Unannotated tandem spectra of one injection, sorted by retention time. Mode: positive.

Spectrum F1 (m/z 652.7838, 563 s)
87.0492 = 24, 89.0655 = 24, 99.0855 = 19, 115.0806 = 29, 117.0962 = 100, 133.0908 = 48, 157.1283 = 38, 175.1367 = 61, 177.1175 = 25, 313.2027 = 22, 331.2102 = 23, 349.1843 = 37, 389.2526 = 70, 407.2263 = 28, 447.2925 = 84, 448.2939 = 20, 465.2681 = 25, 476.3005 = 22, 491.3235 = 21, 505.3323 = 85, 506.3309 = 21, 523.3118 = 28, 563.3755 = 61, 564.3777 = 22, 581.3536 = 30, 607.4068 = 19, 621.4184 = 63, 639.3907 = 37, 649.4264 = 36, 649.7612 = 39

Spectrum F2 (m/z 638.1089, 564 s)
87.0500 = 42, 89.0649 = 38, 99.0860 = 30, 115.0811 = 37, 117.0959 = 100, 133.0907 = 44, 157.1272 = 37, 175.1372 = 85, 177.1171 = 31, 233.1776 = 29, 361.2216 = 30, 363.2011 = 30, 389.2534 = 45, 405.2477 = 30, 419.2617 = 41, 447.2939 = 77, 449.2724 = 27, 463.2903 = 29, 477.3039 = 29, 505.3363 = 53, 549.3638 = 27, 563.3794 = 47, 593.3861 = 34, 595.3652 = 28, 607.3959 = 29, 621.4228 = 41, 623.4008 = 27, 634.7551 = 42, 635.0891 = 51, 635.4173 = 73, 635.6665 = 69, 635.9122 = 77, 636.1657 = 40

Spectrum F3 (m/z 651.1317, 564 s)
87.0502 = 18, 89.0647 = 19, 99.0855 = 30, 115.0804 = 21, 117.0962 = 70, 133.0914 = 36, 157.1268 = 29, 175.1372 = 54, 177.1180 = 22, 233.1786 = 26, 313.2021 = 20, 331.2078 = 20, 349.1847 = 33, 371.2428 = 21, 389.2510 = 68, 407.2253 = 27, 418.2554 = 25, 447.2949 = 68, 448.2946 = 22, 465.2700 = 18, 476.2978 = 23, 505.3336 = 78, 506.3376 = 21, 523.3107 = 26, 563.3771 = 55, 564.3767 = 19, 581.3530 = 27, 621.4164 = 49, 622.4226 = 20, 639.3931 = 41, 648.4376 = 20, 648.6873 = 28, 648.7579 = 81, 648.9390 = 21, 649.0928 = 100, 649.4279 = 80

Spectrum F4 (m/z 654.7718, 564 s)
115.0808 = 4, 117.0960 = 12, 133.0911 = 7, 157.1083 = 4, 157.1264 = 4, 175.1372 = 8, 177.1170 = 4, 186.1302 = 3, 233.1792 = 5, 313.2026 = 8, 331.2089 = 5, 349.1867 = 9, 360.2167 = 4, 371.2417 = 4, 389.2483 = 16, 407.2272 = 5, 418.2595 = 6, 418.7602 = 4, 429.2861 = 4, 447.2920 = 22, 448.2973 = 3, 465.2682 = 4, 476.2979 = 7, 505.3337 = 17, 506.3371 = 5, 534.3441 = 4, 563.3755 = 12, 564.3781 = 3, 581.3517 = 5, 621.4167 = 11, 622.4191 = 3, 639.3946 = 8, 640.3997 = 4, 654.7706 = 100

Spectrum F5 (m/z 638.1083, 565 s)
87.0498 = 29, 89.0663 = 28, 99.0859 = 30, 115.0805 = 32, 117.0957 = 100, 133.0908 = 50, 157.1268 = 46, 175.1378 = 62, 177.1164 = 24, 233.1792 = 35, 305.1614 = 27, 313.2023 = 36, 331.2101 = 36, 363.2018 = 29, 371.2443 = 31, 389.2526 = 82, 396.2408 = 24, 421.2424 = 29, 425.2644 = 28, 433.2798 = 26, 447.2947 = 87, 479.2830 = 26, 483.3057 = 26, 505.3346 = 79, 506.3408 = 26, 537.3254 = 33, 563.3765 = 72, 595.3672 = 34, 607.4047 = 27, 621.4206 = 59, 634.7519 = 31, 635.0870 = 33, 635.4173 = 54, 635.6604 = 50, 635.9122 = 43

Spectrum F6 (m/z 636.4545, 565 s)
99.0857 = 28, 115.0798 = 27, 117.0965 = 87, 133.0915 = 60, 157.1269 = 45, 175.1380 = 82, 233.1779 = 39, 305.1586 = 28, 313.2014 = 34, 331.2114 = 32, 363.2029 = 36, 367.2221 = 29, 380.2517 = 27, 389.2547 = 74, 396.2448 = 29, 421.2421 = 34, 425.2645 = 28, 433.2805 = 29, 447.2960 = 100, 448.2998 = 31, 454.2866 = 35, 479.2851 = 30, 505.3354 = 83, 537.3256 = 32, 563.3788 = 67, 595.3664 = 46, 621.4179 = 66, 634.0817 = 52, 634.4175 = 72, 634.7534 = 53

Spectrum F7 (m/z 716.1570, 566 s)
87.0497 = 32, 89.0657 = 32, 99.0857 = 43, 115.0801 = 32, 117.0962 = 100, 133.0910 = 82, 157.1267 = 42, 175.1376 = 84, 177.1178 = 56, 233.1790 = 30, 347.2040 = 21, 374.2323 = 21, 377.2168 = 24, 393.2135 = 21, 405.2483 = 24, 419.2634 = 24, 447.2906 = 23, 463.2905 = 21, 477.3072 = 26, 505.3266 = 28, 563.3713 = 22, 579.3675 = 23, 593.3857 = 21, 623.3991 = 22, 637.4146 = 24, 651.4330 = 29, 667.4231 = 24, 681.4417 = 23, 695.4573 = 24, 709.4732 = 24, 711.4540 = 24, 712.4659 = 23, 712.8055 = 40, 713.1362 = 49, 713.4707 = 35

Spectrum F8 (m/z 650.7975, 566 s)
99.0868 = 10, 115.0801 = 12, 117.0964 = 29, 133.0905 = 12, 175.1375 = 20, 233.1783 = 11, 313.2022 = 12, 331.2097 = 12, 349.1846 = 12, 371.2439 = 10, 389.2507 = 29, 407.2268 = 11, 418.2578 = 8, 447.2913 = 28, 448.2959 = 9, 465.2717 = 10, 476.2952 = 9, 505.3328 = 31, 506.3363 = 10, 523.3104 = 9, 563.3746 = 27, 564.3804 = 8, 581.3541 = 9, 621.4188 = 21, 624.7516 = 13, 625.0865 = 16, 625.4184 = 10, 639.3968 = 17, 648.4362 = 14, 648.6907 = 13, 648.7573 = 100, 648.9351 = 10, 649.0920 = 90

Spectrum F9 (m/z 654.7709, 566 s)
87.0502 = 5, 117.0960 = 15, 133.0905 = 7, 144.0823 = 6, 157.1089 = 4, 157.1268 = 5, 175.1370 = 8, 233.1782 = 6, 313.2019 = 6, 331.2126 = 7, 349.1836 = 8, 360.2166 = 4, 371.2423 = 6, 380.2473 = 5, 389.2498 = 20, 407.2260 = 7, 418.2566 = 6, 429.2867 = 5, 447.2927 = 24, 448.3006 = 6, 476.2983 = 7, 505.3325 = 19, 506.3387 = 5, 523.3112 = 5, 534.3456 = 4, 563.3732 = 18, 564.3813 = 5, 581.3531 = 7, 621.4182 = 13, 639.3909 = 8, 654.7706 = 100

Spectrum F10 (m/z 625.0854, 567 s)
87.0510 = 3, 89.0653 = 3, 99.0862 = 3, 115.0809 = 3, 117.0965 = 8, 133.0893 = 4, 151.0902 = 2, 157.1264 = 3, 175.1379 = 6, 177.1183 = 3, 233.1793 = 3, 313.2005 = 3, 319.1757 = 3, 331.2109 = 3, 371.2420 = 3, 377.2163 = 4, 389.2531 = 9, 403.2492 = 3, 432.2739 = 4, 433.2777 = 3, 435.2601 = 3, 447.2952 = 10, 448.3015 = 3, 461.2918 = 4, 490.3145 = 3, 493.2984 = 3, 505.3364 = 7, 563.3761 = 6, 609.3860 = 4, 621.4179 = 5, 622.0321 = 3, 622.4211 = 3, 625.0853 = 100

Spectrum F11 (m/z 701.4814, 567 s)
87.0503 = 14, 89.0658 = 17, 99.0855 = 18, 115.0807 = 17, 117.0960 = 46, 133.0913 = 27, 151.0909 = 11, 157.1265 = 19, 175.1374 = 32, 177.1162 = 19, 233.1786 = 13, 363.2004 = 10, 377.2167 = 10, 391.2339 = 16, 419.2621 = 11, 435.2595 = 10, 447.2895 = 13, 449.2759 = 13, 463.2900 = 11, 477.3027 = 14, 505.3279 = 12, 535.3464 = 12, 593.3864 = 14, 609.3855 = 11, 623.3987 = 14, 637.4116 = 13, 653.4114 = 12, 667.4264 = 12, 681.4402 = 11, 695.4568 = 13, 698.1279 = 18, 698.4564 = 100, 698.7958 = 19, 698.9567 = 53, 699.1296 = 12, 699.4558 = 28

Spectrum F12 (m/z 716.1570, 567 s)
87.0499 = 36, 89.0653 = 35, 99.0867 = 53, 115.0807 = 45, 117.0963 = 100, 133.0908 = 77, 144.0825 = 29, 157.1264 = 58, 166.0963 = 28, 175.1367 = 76, 177.1165 = 58, 233.1802 = 47, 313.2040 = 25, 349.1847 = 23, 389.2504 = 24, 393.2122 = 31, 419.2649 = 30, 433.2706 = 26, 447.2898 = 48, 477.3092 = 27, 491.3143 = 33, 505.3340 = 37, 535.3452 = 23, 549.3542 = 29, 563.3809 = 35, 621.4180 = 26, 637.4181 = 25, 653.4059 = 22, 665.4416 = 31, 679.4623 = 33, 681.4411 = 29, 695.4577 = 23, 712.4609 = 35, 712.8008 = 64, 713.1387 = 51, 713.4684 = 31

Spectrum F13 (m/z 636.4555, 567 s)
87.0498 = 12, 89.0654 = 12, 99.0856 = 12, 117.0956 = 38, 133.0912 = 15, 157.1079 = 12, 175.1371 = 35, 177.1159 = 13, 186.1287 = 12, 233.1785 = 16, 305.1618 = 12, 313.2014 = 16, 331.2105 = 17, 363.2042 = 16, 371.2448 = 15, 389.2531 = 45, 396.2457 = 16, 409.2744 = 11, 421.2445 = 22, 425.2636 = 13, 447.2951 = 49, 454.2871 = 15, 479.2860 = 13, 483.3070 = 17, 505.3354 = 42, 506.3395 = 12, 512.3323 = 12, 537.3257 = 12, 563.3782 = 30, 595.3700 = 14, 621.4177 = 28, 622.4229 = 13, 634.0826 = 91, 634.4171 = 100, 634.7491 = 65

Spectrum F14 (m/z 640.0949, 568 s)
99.0865 = 5, 117.0958 = 13, 133.0904 = 6, 175.1371 = 11, 233.1774 = 5, 305.1621 = 6, 313.2018 = 8, 331.2101 = 4, 363.2016 = 6, 367.2253 = 5, 371.2445 = 6, 380.2493 = 5, 389.2540 = 20, 396.2453 = 7, 409.2662 = 5, 421.2420 = 6, 425.2654 = 8, 447.2948 = 18, 454.2836 = 8, 479.2840 = 5, 483.3080 = 8, 505.3382 = 16, 506.3385 = 4, 512.3271 = 5, 541.3479 = 6, 563.3775 = 13, 595.3663 = 7, 621.4158 = 7, 637.4340 = 7, 637.6824 = 9, 637.9347 = 7, 640.0944 = 100

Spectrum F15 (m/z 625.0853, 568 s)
89.0656 = 2, 99.0859 = 3, 117.0957 = 7, 133.0907 = 4, 151.0900 = 3, 157.1251 = 2, 175.1372 = 5, 313.2025 = 3, 319.1748 = 3, 331.2109 = 4, 371.2432 = 3, 374.2293 = 4, 377.2173 = 4, 389.2528 = 9, 403.2516 = 4, 409.2708 = 3, 432.2729 = 4, 435.2595 = 4, 447.2942 = 11, 448.2997 = 3, 461.2951 = 4, 490.3141 = 4, 493.3021 = 3, 505.3366 = 8, 506.3386 = 2, 519.3327 = 3, 548.3568 = 3, 551.3435 = 3, 563.3773 = 6, 609.3824 = 5, 621.4194 = 7, 622.0297 = 2, 622.4199 = 3, 625.0851 = 100

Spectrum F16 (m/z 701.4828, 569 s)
87.0495 = 13, 89.0649 = 22, 99.0856 = 24, 115.0807 = 22, 117.0959 = 57, 133.0904 = 48, 144.0820 = 15, 157.1269 = 26, 175.1371 = 44, 177.1164 = 27, 233.1782 = 23, 389.2502 = 17, 419.2636 = 15, 433.2739 = 19, 447.2923 = 23, 463.2913 = 12, 491.3183 = 17, 505.3328 = 23, 521.3271 = 12, 535.3436 = 13, 549.3581 = 15, 563.3785 = 18, 607.4072 = 13, 621.4177 = 23, 639.3907 = 13, 651.4289 = 17, 665.4365 = 12, 667.4245 = 12, 679.4649 = 17, 695.4515 = 14, 697.4389 = 16, 698.1245 = 21, 698.4542 = 100, 698.7913 = 22, 698.9561 = 45, 699.4592 = 36

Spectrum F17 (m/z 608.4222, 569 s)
87.0500 = 19, 99.0856 = 22, 115.0805 = 27, 117.0966 = 73, 133.0915 = 25, 157.1264 = 35, 175.1378 = 56, 177.1171 = 25, 233.1788 = 33, 313.2026 = 25, 331.2129 = 33, 371.2436 = 24, 389.2527 = 72, 391.2319 = 26, 410.2600 = 22, 433.2792 = 21, 439.2854 = 28, 447.2951 = 100, 448.3001 = 25, 449.2757 = 36, 468.3040 = 27, 497.3235 = 22, 505.3362 = 65, 506.3391 = 18, 507.3218 = 30, 563.3755 = 69, 564.3842 = 19, 565.3574 = 35, 605.4006 = 35, 605.7337 = 28

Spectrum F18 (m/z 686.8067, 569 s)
87.0498 = 34, 89.0654 = 32, 99.0855 = 36, 115.0804 = 34, 117.0961 = 100, 133.0912 = 59, 157.1268 = 38, 175.1368 = 51, 177.1168 = 35, 233.1796 = 27, 377.2185 = 21, 391.2332 = 24, 419.2630 = 25, 447.2905 = 27, 449.2732 = 27, 463.2895 = 29, 477.3022 = 23, 507.3184 = 22, 535.3457 = 25, 551.3380 = 22, 565.3598 = 24, 593.3862 = 27, 595.3660 = 24, 609.3787 = 22, 623.3988 = 31, 637.4128 = 30, 651.4227 = 30, 653.4142 = 24, 667.4214 = 27, 681.4412 = 32, 683.4480 = 62, 683.7855 = 58, 684.1191 = 40, 684.4577 = 42, 684.9612 = 29, 685.2123 = 46

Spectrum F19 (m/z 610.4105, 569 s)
89.0647 = 2, 99.0852 = 2, 117.0961 = 7, 133.0914 = 2, 157.1283 = 2, 175.1369 = 4, 177.1162 = 3, 233.1785 = 3, 313.2013 = 3, 331.2144 = 3, 333.1917 = 2, 371.2459 = 3, 375.2381 = 2, 381.2399 = 3, 389.2536 = 7, 391.2359 = 3, 409.2665 = 2, 410.2604 = 4, 439.2841 = 3, 447.2964 = 9, 448.3002 = 2, 449.2748 = 3, 468.3005 = 3, 497.3247 = 2, 505.3381 = 8, 506.3401 = 3, 507.3150 = 2, 563.3795 = 6, 564.3827 = 2, 565.3570 = 4, 610.4089 = 100

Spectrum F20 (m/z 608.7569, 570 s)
99.0861 = 31, 115.0798 = 23, 117.0955 = 66, 133.0897 = 27, 157.1256 = 23, 175.1373 = 45, 177.1166 = 26, 233.1795 = 26, 313.2017 = 28, 331.2108 = 40, 333.1906 = 27, 381.2389 = 22, 389.2539 = 89, 390.2565 = 21, 391.2331 = 44, 410.2611 = 39, 429.2846 = 22, 439.2790 = 28, 447.2937 = 100, 448.2978 = 29, 449.2742 = 47, 468.3015 = 22, 497.3184 = 26, 505.3359 = 81, 507.3166 = 45, 563.3763 = 67, 565.3589 = 30, 605.4019 = 29

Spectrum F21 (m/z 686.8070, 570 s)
87.0505 = 30, 89.0660 = 31, 99.0861 = 39, 115.0796 = 42, 117.0959 = 100, 133.0902 = 69, 144.0815 = 24, 157.1259 = 34, 175.1381 = 62, 177.1170 = 38, 233.1788 = 40, 349.1871 = 25, 375.2387 = 23, 389.2495 = 31, 393.2122 = 25, 405.2484 = 30, 419.2643 = 31, 447.2905 = 40, 477.3063 = 29, 491.3186 = 22, 505.3323 = 41, 535.3498 = 23, 563.3743 = 45, 593.3915 = 22, 607.4044 = 25, 621.4138 = 29, 637.4113 = 23, 651.4338 = 28, 653.4115 = 23, 667.4250 = 22, 679.4654 = 24, 683.4462 = 56, 683.7855 = 64, 684.1223 = 26, 684.9605 = 36, 685.2126 = 51

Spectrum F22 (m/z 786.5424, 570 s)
81.0372 = 1, 87.0504 = 1, 99.0865 = 2, 115.0803 = 1, 117.0963 = 6, 157.1084 = 3, 157.1266 = 3, 175.1373 = 5, 186.1288 = 5, 215.1500 = 2, 233.1786 = 3, 244.1703 = 2, 255.1594 = 1, 291.2194 = 1, 313.2012 = 2, 331.2122 = 3, 371.2422 = 1, 389.2526 = 7, 390.2549 = 1, 429.2834 = 1, 445.2779 = 1, 447.2944 = 8, 448.2975 = 2, 503.3194 = 1, 505.3365 = 8, 506.3410 = 2, 563.3787 = 8, 564.3812 = 2, 619.4051 = 1, 621.4199 = 7, 622.4229 = 2, 679.4604 = 5, 680.4637 = 2, 737.5034 = 4, 738.5066 = 2, 786.5416 = 100

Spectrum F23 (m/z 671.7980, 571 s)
87.0503 = 32, 89.0658 = 38, 99.0860 = 32, 115.0802 = 30, 117.0964 = 100, 133.0907 = 65, 157.1267 = 44, 175.1373 = 71, 177.1163 = 29, 233.1783 = 37, 361.2221 = 30, 391.2352 = 30, 405.2467 = 29, 419.2626 = 33, 447.2951 = 33, 449.2717 = 34, 463.2903 = 39, 477.3086 = 28, 505.3344 = 26, 507.3181 = 28, 535.3480 = 39, 565.3613 = 30, 579.3702 = 29, 593.3880 = 36, 621.4188 = 25, 623.4013 = 37, 637.4143 = 29, 651.4315 = 27, 667.4227 = 34, 668.7775 = 88, 669.1124 = 74, 669.4407 = 89, 669.7786 = 28

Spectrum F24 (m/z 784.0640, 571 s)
87.0499 = 8, 99.0855 = 14, 108.0914 = 8, 115.0803 = 10, 117.0962 = 43, 157.1093 = 19, 157.1268 = 22, 175.1371 = 37, 186.1285 = 22, 215.1494 = 12, 233.1779 = 28, 244.1696 = 8, 291.2208 = 8, 313.2016 = 14, 331.2131 = 14, 371.2432 = 9, 389.2533 = 42, 390.2579 = 8, 447.2951 = 48, 448.2967 = 13, 503.3200 = 8, 505.3367 = 49, 506.3393 = 14, 563.3784 = 45, 564.3788 = 15, 621.4205 = 43, 622.4233 = 13, 679.4619 = 33, 680.4661 = 13, 737.5021 = 26, 738.5093 = 9, 780.8502 = 82, 781.1834 = 100, 781.5177 = 74, 781.8521 = 34, 782.1878 = 12

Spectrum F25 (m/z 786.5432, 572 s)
87.0503 = 1, 99.0859 = 2, 115.0804 = 1, 117.0961 = 6, 157.1091 = 3, 157.1270 = 2, 175.1373 = 5, 186.1286 = 4, 215.1503 = 2, 233.1791 = 3, 244.1706 = 1, 273.1909 = 1, 291.2204 = 1, 313.2020 = 2, 331.2135 = 2, 371.2433 = 2, 389.2536 = 7, 390.2572 = 1, 429.2852 = 1, 447.2953 = 9, 448.2998 = 2, 503.3204 = 1, 505.3379 = 8, 506.3396 = 2, 561.3615 = 1, 563.3785 = 8, 564.3802 = 3, 619.4031 = 1, 621.4203 = 7, 622.4222 = 2, 679.4619 = 6, 680.4628 = 2, 737.5040 = 5, 738.5102 = 2, 766.5074 = 1, 786.5431 = 100

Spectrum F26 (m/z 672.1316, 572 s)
87.0496 = 43, 89.0656 = 41, 99.0860 = 44, 115.0804 = 40, 117.0959 = 100, 133.0914 = 78, 157.1281 = 43, 175.1378 = 96, 177.1172 = 42, 233.1789 = 31, 389.2494 = 40, 391.2329 = 31, 419.2621 = 35, 433.2802 = 37, 447.2898 = 49, 463.2894 = 27, 491.3192 = 28, 505.3340 = 44, 535.3431 = 26, 549.3607 = 30, 563.3739 = 39, 579.3704 = 26, 593.3892 = 31, 637.4121 = 31, 651.4307 = 29, 665.4427 = 30, 667.4244 = 30, 668.7746 = 50, 669.1105 = 61, 669.4436 = 52

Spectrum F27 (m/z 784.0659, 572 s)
99.0863 = 16, 108.0917 = 10, 115.0801 = 14, 117.0963 = 61, 157.1091 = 20, 157.1270 = 28, 175.1372 = 57, 186.1285 = 34, 215.1500 = 15, 233.1788 = 36, 291.2202 = 10, 313.2011 = 18, 331.2122 = 21, 371.2436 = 11, 389.2536 = 58, 390.2578 = 10, 447.2953 = 67, 448.2996 = 22, 503.3240 = 10, 505.3364 = 68, 506.3391 = 19, 561.3612 = 10, 563.3775 = 63, 564.3841 = 20, 619.4078 = 10, 621.4183 = 58, 622.4232 = 21, 679.4610 = 57, 680.4652 = 14, 737.5021 = 38, 738.5062 = 14, 780.8500 = 84, 781.1851 = 100, 781.5181 = 69, 781.8525 = 38, 782.1874 = 17

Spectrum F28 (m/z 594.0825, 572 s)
99.0855 = 23, 115.0812 = 20, 117.0960 = 71, 133.0910 = 23, 157.1255 = 19, 175.1376 = 54, 191.1312 = 19, 233.1783 = 19, 313.2018 = 48, 331.2111 = 41, 347.2063 = 30, 371.2431 = 25, 388.2450 = 26, 389.2524 = 70, 390.2592 = 21, 405.2495 = 48, 417.2659 = 27, 429.2858 = 19, 433.2826 = 20, 446.2872 = 26, 447.2925 = 100, 448.2956 = 23, 463.2874 = 41, 475.3102 = 24, 504.3272 = 24, 505.3348 = 79, 521.3301 = 37, 563.3772 = 59, 579.3738 = 42, 591.3864 = 33, 591.6360 = 27, 591.8901 = 24

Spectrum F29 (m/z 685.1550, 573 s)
99.0866 = 17, 115.0808 = 18, 117.0961 = 52, 133.0908 = 20, 144.0823 = 14, 157.1269 = 18, 175.1375 = 36, 177.1167 = 22, 233.1788 = 17, 313.2017 = 20, 331.2122 = 14, 371.2388 = 12, 389.2517 = 38, 393.2129 = 28, 411.2495 = 20, 433.2795 = 14, 440.2712 = 15, 447.2943 = 46, 469.2917 = 17, 498.3129 = 17, 505.3330 = 39, 527.3320 = 15, 556.3570 = 14, 563.3768 = 36, 621.4186 = 32, 622.4241 = 12, 625.3794 = 18, 659.1089 = 18, 679.4596 = 29, 682.7817 = 83, 683.1141 = 100, 683.4478 = 75

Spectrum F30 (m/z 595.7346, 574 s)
117.0959 = 6, 133.0908 = 2, 157.1088 = 2, 157.1273 = 2, 175.1375 = 4, 186.1294 = 3, 233.1794 = 2, 313.2010 = 4, 331.2115 = 3, 347.2086 = 2, 351.2283 = 2, 371.2427 = 2, 380.2521 = 2, 388.2460 = 3, 389.2538 = 7, 390.2581 = 2, 405.2468 = 4, 409.2740 = 2, 417.2671 = 4, 429.2857 = 2, 438.2901 = 2, 446.2899 = 3, 446.7910 = 2, 447.2938 = 9, 448.2958 = 2, 463.2889 = 4, 475.3107 = 3, 504.3317 = 3, 505.3382 = 7, 506.3426 = 2, 521.3325 = 2, 563.3759 = 4, 579.3760 = 3, 595.7352 = 100

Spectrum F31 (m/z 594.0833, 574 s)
115.0800 = 23, 117.0959 = 64, 133.0904 = 22, 157.1066 = 20, 175.1370 = 34, 186.1286 = 20, 233.1806 = 19, 313.2021 = 32, 331.2098 = 35, 347.2059 = 25, 371.2448 = 25, 380.2485 = 20, 388.2447 = 22, 389.2531 = 100, 405.2479 = 45, 417.2675 = 23, 417.7702 = 21, 446.2873 = 28, 447.2925 = 78, 448.2958 = 19, 463.2874 = 33, 503.3219 = 19, 504.3300 = 24, 505.3372 = 68, 506.3411 = 26, 521.3289 = 32, 563.3782 = 65, 564.3813 = 21, 579.3757 = 32, 591.3888 = 41, 591.6365 = 25

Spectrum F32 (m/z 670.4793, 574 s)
89.0655 = 17, 99.0860 = 25, 115.0806 = 25, 117.0960 = 58, 133.0908 = 30, 157.1272 = 23, 175.1375 = 61, 177.1165 = 22, 233.1803 = 31, 313.2010 = 19, 331.2066 = 17, 349.1858 = 28, 375.2372 = 15, 389.2512 = 50, 407.2273 = 20, 418.2572 = 21, 433.2782 = 16, 447.2899 = 76, 465.2682 = 17, 476.2964 = 22, 491.3200 = 17, 505.3329 = 57, 523.3079 = 16, 534.3412 = 21, 563.3762 = 53, 581.3532 = 19, 621.4174 = 44, 639.3945 = 24, 665.4442 = 18, 668.1066 = 93, 668.4399 = 100, 668.7734 = 74

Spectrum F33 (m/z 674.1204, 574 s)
87.0501 = 4, 99.0854 = 5, 115.0814 = 4, 117.0956 = 11, 133.0915 = 7, 157.1270 = 5, 175.1372 = 9, 177.1169 = 5, 186.1303 = 4, 233.1787 = 4, 313.2014 = 5, 331.2078 = 5, 349.1867 = 5, 371.2432 = 4, 389.2500 = 14, 407.2309 = 5, 418.2562 = 4, 447.2908 = 17, 448.2987 = 4, 476.2971 = 6, 491.3222 = 4, 505.3321 = 13, 505.8222 = 4, 506.3361 = 4, 534.3408 = 5, 563.3755 = 11, 581.3580 = 4, 621.4167 = 9, 622.4195 = 4, 639.3975 = 6, 674.1184 = 100

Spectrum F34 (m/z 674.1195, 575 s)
99.0858 = 5, 117.0964 = 12, 133.0914 = 5, 144.0821 = 4, 157.1088 = 4, 157.1267 = 5, 175.1378 = 10, 177.1174 = 4, 186.1277 = 4, 233.1784 = 4, 313.2038 = 5, 331.2084 = 5, 349.1867 = 6, 351.2274 = 4, 360.2144 = 4, 371.2448 = 4, 380.2489 = 4, 389.2514 = 13, 407.2277 = 5, 418.2571 = 7, 447.2917 = 17, 448.2969 = 5, 476.2981 = 7, 476.8028 = 4, 505.3321 = 16, 506.3359 = 4, 534.3424 = 4, 563.3737 = 14, 581.3530 = 4, 621.4178 = 11, 622.4196 = 4, 639.3962 = 7, 674.1182 = 100

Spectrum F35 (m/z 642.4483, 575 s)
99.0863 = 22, 115.0812 = 23, 117.0958 = 60, 133.0907 = 39, 157.1268 = 29, 175.1379 = 49, 233.1791 = 25, 331.2146 = 17, 361.2207 = 22, 389.2545 = 36, 405.2487 = 18, 419.2644 = 27, 447.2966 = 35, 463.2907 = 20, 477.3064 = 27, 491.3235 = 25, 493.3003 = 18, 505.3368 = 34, 521.3324 = 20, 535.3476 = 19, 563.3765 = 28, 579.3751 = 18, 607.4039 = 20, 609.3871 = 23, 621.4204 = 24, 637.4144 = 30, 638.9179 = 28, 639.1657 = 48, 639.4222 = 100, 639.6729 = 17, 639.7624 = 60, 640.0979 = 32, 640.4191 = 25

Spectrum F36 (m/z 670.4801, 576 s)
87.0503 = 10, 99.0860 = 11, 117.0957 = 37, 133.0910 = 13, 157.1266 = 10, 175.1361 = 32, 177.1170 = 11, 233.1795 = 12, 313.2011 = 10, 331.2110 = 14, 349.1857 = 22, 371.2414 = 10, 380.2502 = 11, 389.2488 = 33, 407.2257 = 12, 409.2689 = 10, 418.2553 = 14, 447.2918 = 47, 448.2968 = 9, 465.2702 = 11, 476.2988 = 11, 505.3328 = 36, 506.3371 = 10, 523.3107 = 13, 534.3431 = 10, 563.3749 = 38, 564.3768 = 9, 581.3514 = 14, 621.4193 = 31, 639.3934 = 20, 644.4343 = 14, 644.7667 = 16, 668.1066 = 77, 668.4402 = 100, 668.7753 = 62

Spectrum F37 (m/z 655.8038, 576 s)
87.0503 = 19, 89.0658 = 23, 99.0868 = 27, 117.0966 = 82, 133.0913 = 40, 157.1277 = 29, 175.1374 = 62, 177.1179 = 27, 233.1779 = 33, 305.1607 = 23, 313.2019 = 30, 331.2138 = 29, 363.2028 = 31, 371.2448 = 20, 380.2486 = 20, 389.2543 = 63, 396.2443 = 22, 421.2462 = 32, 425.2661 = 34, 447.2948 = 87, 454.2873 = 33, 479.2877 = 21, 483.3074 = 24, 505.3369 = 62, 512.3283 = 27, 537.3248 = 24, 541.3488 = 20, 563.3782 = 57, 570.3687 = 20, 595.3687 = 29, 621.4208 = 50, 622.4241 = 19, 653.4249 = 100, 653.7649 = 88, 654.1016 = 69

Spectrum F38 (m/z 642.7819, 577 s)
87.0497 = 32, 99.0867 = 36, 115.0813 = 31, 117.0964 = 100, 133.0912 = 33, 157.1261 = 36, 175.1379 = 66, 177.1172 = 24, 233.1787 = 33, 319.1762 = 29, 331.2132 = 28, 377.2181 = 30, 389.2541 = 62, 432.2732 = 24, 433.2782 = 34, 435.2607 = 29, 447.2965 = 78, 461.2958 = 27, 490.3146 = 31, 491.3212 = 30, 493.3001 = 25, 505.3367 = 66, 551.3422 = 31, 563.3782 = 54, 607.4040 = 26, 609.3846 = 36, 621.4203 = 50, 639.4209 = 55, 639.7634 = 37, 640.0945 = 24, 640.4175 = 26

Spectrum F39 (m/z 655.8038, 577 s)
89.0654 = 16, 99.0866 = 21, 115.0806 = 16, 117.0963 = 59, 133.0908 = 31, 157.1084 = 16, 157.1281 = 24, 173.1030 = 16, 175.1376 = 42, 177.1172 = 16, 233.1785 = 22, 305.1595 = 18, 313.2022 = 20, 331.2124 = 19, 363.2030 = 27, 367.2244 = 16, 371.2455 = 16, 389.2538 = 61, 396.2447 = 19, 409.2735 = 19, 421.2441 = 24, 425.2667 = 26, 433.2788 = 16, 447.2959 = 57, 454.2859 = 19, 483.3072 = 20, 505.3378 = 54, 506.3386 = 16, 512.3276 = 20, 537.3298 = 18, 563.3779 = 45, 595.3690 = 30, 621.4211 = 40, 653.4279 = 100, 653.7652 = 89, 654.0990 = 67

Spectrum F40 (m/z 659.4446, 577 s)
99.0857 = 4, 117.0961 = 9, 133.0909 = 5, 157.1262 = 3, 173.1026 = 3, 175.1382 = 7, 233.1792 = 4, 305.1599 = 4, 313.2011 = 5, 331.2122 = 4, 363.2026 = 4, 367.2243 = 4, 371.2442 = 3, 380.2480 = 4, 389.2535 = 12, 396.2428 = 5, 409.2703 = 3, 421.2431 = 4, 425.2679 = 5, 438.2891 = 3, 447.2953 = 14, 448.2970 = 4, 454.2859 = 6, 454.7881 = 3, 479.2845 = 3, 483.3077 = 6, 483.8068 = 3, 505.3366 = 11, 506.3409 = 3, 512.3300 = 5, 541.3545 = 4, 563.3772 = 9, 595.3680 = 5, 621.4202 = 8, 653.4084 = 6, 659.4433 = 100

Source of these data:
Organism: Mus musculus
Acquired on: impact
Preparation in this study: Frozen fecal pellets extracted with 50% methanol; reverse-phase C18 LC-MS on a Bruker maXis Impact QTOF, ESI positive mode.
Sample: time: day 28 post-infection; latitude and longitude as deposited: 32.84 N, 117.26 W; extract: 50% methanol; infection phase: post; health: Chagas disease (infected); material: feces; method: LC-MS C18 positive ESI, maXis Impact; treatment: Trypanosoma cruzi infection (CL+Luc)
